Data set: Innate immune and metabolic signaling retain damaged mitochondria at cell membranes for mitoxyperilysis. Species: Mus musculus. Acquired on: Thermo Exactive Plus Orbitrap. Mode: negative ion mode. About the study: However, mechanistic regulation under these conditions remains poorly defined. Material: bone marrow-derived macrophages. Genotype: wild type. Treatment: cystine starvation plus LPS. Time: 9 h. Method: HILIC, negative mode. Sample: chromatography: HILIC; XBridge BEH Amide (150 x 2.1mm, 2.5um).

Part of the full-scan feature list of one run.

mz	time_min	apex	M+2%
78.930	7.59	3.7e4	-
170.997	7.63	3.7e5	-
159.066	7.63	2.7e5	-
151.043	7.63	1.5e5	-
162.920	7.63	7.4e4	-
395.053	7.63	5.3e4	-
99.926	7.63	5.3e4	-
216.981	7.67	3.6e5	-
281.059	7.67	2.0e5	-
118.927	7.67	1.5e5	-
267.090	7.67	1.1e5	-
228.862	7.67	7.0e4	-
157.123	7.71	1.1e6	-
773.537	7.71	6.4e5	16
143.108	7.71	3.6e5	-
129.092	7.71	3.2e5	-
745.504	7.71	1.5e5	-
747.520	7.71	1.3e5	-
771.521	7.71	9.0e4	-
181.017	7.71	7.9e4	-
149.024	7.71	6.3e4	-
213.149	7.71	6.1e4	-
79.957	7.71	5.5e4	-
173.949	7.71	5.0e4	-
139.007	7.71	4.7e4	-
269.212	7.71	4.6e4	-
169.017	7.71	4.1e4	-
180.813	7.71	3.7e4	-
186.999	7.75	1.7e5	-
178.815	7.75	1.3e5	-
176.817	7.75	8.8e4	-
171.139	7.79	5.6e5	-
115.076	7.79	5.0e5	-
143.071	7.79	4.9e5	-
256.236	7.79	3.0e5	-
65.014	7.79	2.6e5	-
291.007	7.79	2.2e5	-
163.040	7.79	2.2e5	-
199.170	7.79	1.6e5	-
158.939	7.79	1.4e5	-
